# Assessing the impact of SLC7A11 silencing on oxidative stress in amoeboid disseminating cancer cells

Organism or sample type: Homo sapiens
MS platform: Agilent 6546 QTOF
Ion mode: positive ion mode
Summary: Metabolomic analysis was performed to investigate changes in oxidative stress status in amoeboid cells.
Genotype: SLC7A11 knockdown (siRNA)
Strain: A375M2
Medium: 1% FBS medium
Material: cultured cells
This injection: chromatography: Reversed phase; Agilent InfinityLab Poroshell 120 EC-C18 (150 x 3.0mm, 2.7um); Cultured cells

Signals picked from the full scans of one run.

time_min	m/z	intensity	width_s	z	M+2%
10.81	897.262	4.8e3	8	-	-
10.83	897.060	6.5e3	8	-	-
10.83	815.513	5.0e3	7	-	-
10.84	236.908	4.9e3	22	-	-
10.86	260.184	1.1e4	4	-	-
10.86	416.083	7.4e3	12	-	-
10.86	255.943	5.0e3	19	-	-
10.86	410.068	5.0e3	11	-	-
10.86	326.866	4.7e3	15	-	-
10.93	315.093	1.1e4	4	-	-
10.93	921.845	6.4e3	17	-	-
10.94	1022.060	1.3e4	13	-	-
10.94	836.645	1.2e4	9	1	-
10.94	1022.186	1.1e4	13	-	-
10.94	876.202	1.1e4	11	-	-
10.94	836.598	9.9e3	11	-	-
10.94	837.600	8.6e3	4	-	-
10.94	921.358	8.2e3	10	-	-
10.94	1083.774	7.5e3	7	-	-
10.94	1031.886	6.3e3	6	-	-
10.96	701.488	2.2e4	5	1	-
10.96	920.156	1.5e4	10	-	-
10.96	920.106	1.4e4	10	1	-
10.96	1022.170	1.4e4	17	-	-
10.96	920.064	1.3e4	8	-	-
10.96	876.296	1.3e4	12	1	-
10.96	968.528	1.2e4	19	1	-
10.96	209.090	1.2e4	6	-	-
10.96	1082.299	1.1e4	9	-	-
10.96	1022.125	1.1e4	14	-	-
10.96	968.635	1.1e4	19	-	-
10.96	919.957	1.0e4	10	-	-
10.96	1022.074	9.7e3	5	-	-
10.96	836.553	9.5e3	10	-	-
10.96	919.906	9.3e3	9	3	-
10.96	876.150	9.2e3	9	3	-
10.96	919.922	9.1e3	6	3	-
10.96	1082.246	9.0e3	9	-	-
10.96	1023.502	8.8e3	13	-	-
10.96	1083.474	8.5e3	8	-	-
10.96	1023.559	8.0e3	13	-	-
10.96	1082.595	7.3e3	13	-	-
10.96	1083.888	7.1e3	6	-	-
10.96	1082.643	6.2e3	7	-	-
10.96	1083.701	5.5e3	7	-	-
10.98	1022.228	1.5e4	11	1	-
10.98	1149.876	1.3e4	10	-	-
10.98	1022.113	1.3e4	12	-	-
10.98	968.318	1.3e4	6	-	-
10.98	1082.415	1.3e4	11	-	-
10.98	920.004	1.3e4	5	-	-
10.98	968.372	1.2e4	14	-	-
10.98	836.507	1.2e4	8	1	-
10.98	876.388	1.2e4	8	1	53
10.98	920.307	1.1e4	12	-	-
10.98	876.343	1.0e4	10	1	-
10.98	1022.389	1.0e4	11	1	-
10.98	968.268	1.0e4	14	-	-
10.98	920.203	1.0e4	8	-	-
10.98	968.693	9.9e3	14	-	-
10.98	1022.002	9.9e3	20	3	-
10.98	1023.626	9.4e3	7	-	-
10.98	876.442	8.8e3	7	1	-
10.98	968.214	8.6e3	8	3	-
10.98	800.225	8.6e3	8	-	-
10.98	968.604	8.6e3	8	-	-
10.98	970.689	8.6e3	6	-	-
10.98	969.476	8.4e3	13	-	-
10.98	968.442	8.3e3	9	-	-
10.98	836.691	8.0e3	9	-	-
10.98	970.790	7.8e3	9	-	-
10.98	1025.882	7.8e3	11	-	-
10.98	1022.548	7.8e3	6	-	-
10.98	1022.504	7.7e3	4	-	-
10.98	1149.753	7.5e3	5	-	-
10.98	977.688	7.2e3	8	-	-
10.98	921.466	6.9e3	13	2	-
10.98	977.795	6.6e3	10	-	-
10.98	968.794	6.5e3	7	-	-
10.98	968.153	6.3e3	7	3	-
10.98	1226.402	6.2e3	7	-	-
10.98	1082.004	6.0e3	9	-	-
10.99	968.427	1.4e4	12	1	-
10.99	214.926	1.3e4	5	-	-
10.99	920.209	1.2e4	12	-	-
10.99	969.633	1.2e4	10	-	-
10.99	968.586	1.2e4	16	1	-
10.99	969.579	1.0e4	11	-	-
10.99	800.181	9.8e3	5	-	-
10.99	1023.334	9.7e3	11	-	-
10.99	1082.117	9.4e3	9	-	-
10.99	1082.532	9.2e3	11	1	-
10.99	1021.945	9.1e3	9	3	-
10.99	1082.179	8.8e3	11	-	-
10.99	876.481	8.5e3	13	-	-
10.99	968.740	8.2e3	11	1	-
10.99	836.738	8.2e3	8	-	-
10.99	974.955	7.9e3	22	-	-
10.99	800.137	7.9e3	8	-	-
10.99	921.407	7.8e3	13	-	-
10.99	836.416	7.5e3	6	-	-
10.99	922.255	7.3e3	6	-	-
10.99	1023.671	6.9e3	5	-	-
10.99	978.846	6.1e3	5	-	-
11.01	348.114	2.3e4	6	-	-
11.01	920.051	1.1e4	14	1	-
11.01	968.328	1.1e4	10	-	-
11.01	1082.361	1.0e4	9	-	-
11.01	1082.473	9.2e3	9	-	-
11.01	977.736	9.2e3	11	-	-
11.01	1022.448	8.4e3	13	1	-
11.01	1031.780	7.5e3	26	3	-
11.01	1022.606	7.0e3	8	-	-
11.01	926.443	6.4e3	4	-	-
11.01	1022.014	5.8e3	5	3	-
11.03	277.114	1.1e4	4	-	-
11.03	1022.404	9.9e3	11	-	-
11.03	1023.611	9.0e3	11	-	-
11.03	969.689	8.5e3	9	-	-
11.03	1082.061	7.2e3	10	-	-
11.03	1022.566	6.6e3	14	-	-
11.03	975.265	6.0e3	16	-	-
11.04	195.111	1.4e4	4	-	-
11.04	196.915	9.8e3	13	-	-
11.04	968.387	9.1e3	4	-	-
11.04	978.687	7.7e3	23	-	-
11.04	1029.066	7.6e3	10	-	-
11.04	1031.944	6.6e3	22	-	-
11.04	992.513	6.1e3	9	-	-
11.06	1029.120	9.6e3	12	-	-
11.06	922.059	8.2e3	22	-	-
11.06	974.842	7.7e3	7	-	-
11.06	975.123	7.5e3	6	-	-
11.06	979.947	6.1e3	23	-	-
11.08	975.060	9.0e3	10	-	-
11.08	975.107	8.8e3	14	-	-
11.08	1029.174	8.8e3	9	-	-
11.08	975.005	8.2e3	9	-	-
11.08	975.223	8.1e3	14	-	-
11.08	1084.711	7.5e3	17	-	-
11.08	1029.010	7.1e3	8	-	-
11.08	882.295	6.3e3	8	-	-
11.08	1029.241	6.1e3	14	-	-
11.09	975.156	7.6e3	8	-	-
11.09	1084.768	7.4e3	11	-	-
11.09	1024.400	5.9e3	7	3	-
11.11	1024.449	9.4e3	19	-	-
11.11	1024.617	9.3e3	27	-	-
11.11	971.948	8.3e3	6	-	-
11.11	972.361	7.9e3	5	-	-
11.11	970.573	7.8e3	7	-	-
11.11	1089.705	6.6e3	9	-	-
11.11	1028.956	5.8e3	9	3	-
11.13	942.694	9.4e3	7	-	-
11.13	1014.826	8.7e3	9	-	-
11.13	972.111	8.5e3	6	2	-
11.13	944.118	8.4e3	9	-	-
11.13	922.111	8.2e3	17	-	-
11.13	970.734	7.8e3	15	1	-
11.13	1014.977	7.7e3	5	-	-
11.13	942.341	7.4e3	7	-	-
11.13	1024.777	7.4e3	17	-	-
11.13	1015.054	7.4e3	6	-	-
11.13	878.293	7.1e3	9	-	-
11.13	1034.502	5.8e3	15	-	-
11.14	922.000	1.2e4	26	-	-
11.14	1014.896	1.1e4	8	-	-
11.14	970.743	9.8e3	21	1	-
11.14	1024.500	9.3e3	24	-	-
11.14	970.699	8.9e3	14	-	-
11.14	972.493	8.8e3	5	-	-
11.14	971.836	8.7e3	16	-	-
11.14	922.204	8.2e3	16	-	-
11.14	1099.476	8.2e3	10	-	-
11.14	942.407	7.6e3	13	-	-
11.14	1084.591	7.4e3	14	3	-
11.14	922.259	7.2e3	12	-	-
11.14	878.387	7.2e3	8	-	-
11.14	922.155	6.9e3	18	-	-
11.14	1110.982	6.9e3	8	-	-
11.14	974.895	6.8e3	9	-	-
11.14	1099.310	6.5e3	8	-	-
11.14	1022.336	6.3e3	12	-	-
11.14	1025.667	5.5e3	8	-	-
11.16	942.551	1.1e4	7	-	-
11.16	1024.558	1.0e4	23	-	-
11.16	1024.338	9.5e3	16	3	-
11.16	1031.732	7.1e3	15	-	-
11.16	1111.409	6.4e3	7	-	-
11.16	944.059	6.3e3	11	-	-
11.16	1099.229	5.8e3	5	-	-
11.16	1092.240	5.6e3	17	-	-
11.18	1015.130	9.0e3	7	-	-
11.18	922.044	8.9e3	13	-	-
11.18	1024.682	8.5e3	22	-	-
11.18	879.722	8.1e3	8	-	-
11.18	970.630	7.9e3	9	-	-
11.18	1024.740	7.4e3	8	-	-
11.18	922.097	7.1e3	7	-	-
11.18	970.589	7.0e3	8	-	-
11.18	1084.885	6.9e3	9	-	-
11.18	922.400	6.5e3	9	-	-
11.18	1095.238	6.4e3	11	-	-
11.18	1088.591	6.4e3	6	-	-
11.18	1016.753	6.3e3	11	-	-
11.18	1092.414	6.0e3	22	-	-
11.18	654.764	4.8e3	6	-	-
11.19	1031.668	9.0e3	12	-	-
11.19	977.741	6.6e3	8	-	-
11.19	977.584	6.4e3	15	-	-
11.19	1031.965	6.1e3	9	-	-
11.19	922.410	6.0e3	15	-	-
11.21	1031.717	7.3e3	9	-	-
11.21	1024.513	7.2e3	8	-	-
11.21	977.322	7.0e3	15	-	-
11.21	1024.829	5.9e3	20	-	-
11.21	928.803	5.4e3	9	-	-
11.23	1092.533	6.7e3	12	-	-
11.23	988.118	6.1e3	10	-	-
11.23	1034.391	5.6e3	14	-	-
11.23	980.684	5.2e3	7	-	-
11.23	1031.913	5.0e3	7	-	-
11.24	970.485	5.3e3	7	-	-
11.26	297.085	1.2e4	4	-	-
11.26	275.104	7.1e3	5	-	-
11.26	120.080	5.9e3	5	-	-
11.26	211.143	4.9e3	6	-	-
11.26	972.477	4.8e3	6	-	-
11.28	109.942	6.0e3	31	-	-
11.28	940.745	4.7e3	16	-	-
11.28	1084.659	4.6e3	8	-	-
11.28	1104.540	4.6e3	7	-	-
11.29	978.470	5.9e3	6	-	-
11.29	929.901	5.3e3	8	-	-
11.31	174.057	6.0e3	6	-	-
11.31	1034.218	5.4e3	12	-	-
11.31	977.115	4.7e3	5	-	-
11.33	353.114	9.1e3	8	-	-
11.33	1099.394	5.5e3	9	-	-
11.34	386.129	1.1e4	4	-	-
11.34	1031.614	5.5e3	10	-	-
11.36	317.191	4.7e3	6	-	-
11.38	284.137	2.0e4	5	-	-
11.38	360.198	1.2e4	4	-	-
11.38	352.124	1.2e4	5	-	-
11.38	132.080	1.0e4	5	-	-
11.38	146.059	7.8e3	4	-	-
11.38	981.028	6.7e3	8	-	-
11.38	130.064	5.6e3	4	-	-
11.38	295.149	4.8e3	15	-	-
11.39	396.895	5.9e3	17	-	-
11.39	1062.862	4.7e3	5	-	-
11.41	198.939	1.9e4	138	-	-
11.41	304.884	9.8e3	15	-	-
11.41	126.935	8.3e3	32	-	-
11.41	282.891	7.6e3	29	-	-
11.41	102.942	7.0e3	24	-	-
11.41	1020.328	5.3e3	5	-	-
11.41	247.103	5.0e3	4	-	-
11.43	566.841	2.0e4	14	-	-
11.43	180.929	1.9e4	41	-	-
11.43	258.880	1.3e4	9	-	-
11.43	140.949	1.2e4	145	-	-
11.43	450.807	1.1e4	35	-	-
11.43	626.766	1.0e4	11	-	-
11.43	410.815	8.0e3	16	-	-
11.43	632.784	7.1e3	28	-	-
11.43	418.875	6.6e3	37	-	-
11.43	654.765	5.5e3	20	-	-
11.43	742.800	5.0e3	9	-	-
11.43	200.899	4.7e3	10	-	-
11.43	802.727	4.5e3	8	-	-
11.44	434.842	2.1e4	17	-	-
11.44	456.824	1.3e4	10	-	-
11.44	376.891	7.9e3	25	-	-
11.44	352.932	7.0e3	11	-	-
11.44	440.857	6.6e3	23	-	-
11.44	780.751	6.4e3	10	-	-
11.44	648.749	6.2e3	18	-	-
11.44	218.909	6.1e3	13	-	-
11.44	394.849	6.1e3	20	-	-
11.44	824.712	5.1e3	17	-	-
11.44	670.732	4.8e3	8	-	-
11.46	214.926	1.8e4	18	-	-
11.46	374.902	1.3e4	25	-	-
11.46	242.915	1.2e4	14	-	-
11.46	372.868	1.1e4	13	-	-
11.46	604.788	9.3e3	30	-	-
11.46	588.821	8.8e3	167	-	-
11.46	136.930	7.2e3	34	-	-
11.46	264.897	6.5e3	11	-	-
11.46	396.882	5.8e3	13	-	-
11.46	224.905	5.0e3	9	-	-
11.46	414.838	4.6e3	16	-	-
11.48	374.914	8.5e3	27	-	-
11.48	118.946	6.1e3	24	-	-
11.48	326.866	5.9e3	9	-	-
11.49	580.045	9.3e3	5	-	-
11.49	536.081	7.2e3	4	-	-
11.49	174.877	4.7e3	10	-	-
11.51	574.028	2.3e4	6	1	-
11.51	749.991	1.1e4	6	-	-
11.51	596.009	8.6e3	5	-	-
11.51	136.042	7.0e3	4	-	-
11.51	558.053	7.0e3	4	-	-
11.51	771.969	6.3e3	5	-	-
11.51	318.109	6.2e3	4	-	-
11.51	444.071	6.0e3	4	-	-
11.51	127.085	5.8e3	4	-	-
11.51	269.133	5.8e3	4	-	-
11.51	236.908	5.2e3	9	-	-
11.53	793.950	6.0e3	5	-	-
11.54	445.360	2.1e4	4	-	-
11.56	249.155	6.1e3	17	-	-
11.56	626.769	4.7e3	8	-	-
11.56	204.038	4.6e3	9	-	-
11.58	240.147	1.8e4	5	-	-
11.58	130.064	1.7e4	6	-	-
11.58	132.080	1.1e4	6	-	-
11.58	158.082	1.1e4	5	-	-
11.58	146.059	1.1e4	4	-	-
11.58	117.056	8.9e3	4	-	-
11.58	213.072	7.1e3	4	-	-
11.58	144.079	7.1e3	4	-	-
11.58	143.072	5.6e3	4	-	-
11.59	313.114	1.8e4	8	-	-
11.59	103.053	1.2e4	6	-	-
11.59	104.048	5.2e3	4	-	-
11.61	1044.635	5.5e3	8	-	-
11.63	440.859	4.9e3	7	-	-
11.69	275.103	1.9e4	6	-	-
11.71	1071.276	7.0e3	12	3	-
11.71	1170.490	6.3e3	4	-	-
11.71	1072.935	6.2e3	6	-	-
11.71	927.369	5.5e3	5	-	-
11.73	1071.442	1.0e4	7	-	-
11.73	1071.695	8.8e3	8	-	-
11.73	1078.525	8.7e3	9	-	-
11.73	912.141	8.2e3	8	-	-
11.73	989.339	8.0e3	10	-	-
11.73	989.263	7.9e3	4	-	-
11.73	1076.618	7.5e3	9	2	-
11.73	910.601	7.0e3	6	-	-
11.73	1008.701	6.2e3	8	-	-
11.73	918.662	6.1e3	7	-	-
11.73	994.025	6.0e3	9	-	-
11.73	1091.520	5.2e3	9	-	-
11.74	1073.360	1.0e4	9	-	-
11.74	1071.195	9.2e3	10	3	-
11.74	345.185	8.5e3	9	-	-
11.74	989.109	8.2e3	8	-	-
11.74	1170.754	8.2e3	11	-	-
11.74	1071.606	8.1e3	12	-	-
11.74	1074.943	7.9e3	11	3	-
11.74	990.720	7.7e3	9	1	-
11.74	922.003	7.6e3	16	-	-
11.74	1074.861	7.5e3	8	2	-
11.74	1004.564	7.4e3	4	-	-
11.74	1074.784	6.8e3	10	3	-
11.74	1073.193	6.8e3	9	-	-
11.74	1170.575	6.5e3	8	-	-
11.74	1007.713	6.4e3	5	-	-
11.74	1172.669	6.1e3	5	-	-
11.74	992.339	6.0e3	11	-	-
11.74	1077.887	5.9e3	10	-	-
11.74	1168.770	5.9e3	7	-	-
11.74	1093.106	5.6e3	5	-	-
11.76	1170.669	9.1e3	6	-	-
11.76	1168.668	8.6e3	11	-	-
11.76	1168.574	8.2e3	7	-	-
11.76	1075.028	7.9e3	12	-	-
11.76	1168.845	7.6e3	7	-	-
11.76	1076.695	7.1e3	10	-	-
11.76	1075.194	7.0e3	13	-	-
11.76	1168.757	6.9e3	6	-	-
11.78	1172.754	7.9e3	6	-	-
11.78	1170.844	7.8e3	11	-	-
11.78	1073.448	7.3e3	11	-	-
11.78	1073.270	6.9e3	10	-	-
11.79	1073.284	7.7e3	13	-	-
11.79	921.994	6.1e3	8	-	-
11.79	1073.013	5.7e3	6	-	-
11.79	992.489	5.6e3	8	-	-
11.81	1071.368	8.8e3	11	-	-
11.81	117.930	6.2e3	7	-	-
11.81	450.807	5.2e3	6	-	-
11.86	239.086	1.2e4	4	-	-
11.88	134.070	1.1e4	5	-	-
11.91	186.056	1.8e4	6	-	-
11.91	1202.202	1.2e4	11	-	-
11.91	1294.286	1.2e4	5	-	-
11.91	1294.069	7.9e3	7	-	-
11.93	1121.785	2.2e4	9	-	-
11.93	1121.654	2.2e4	8	3	-
11.93	1120.256	2.1e4	7	-	-
11.93	1120.456	2.1e4	7	-	-
11.93	1051.740	2.0e4	7	1	-
11.93	1121.923	2.0e4	9	-	-
11.93	1050.243	1.9e4	8	-	-
11.93	1201.847	1.9e4	6	-	-
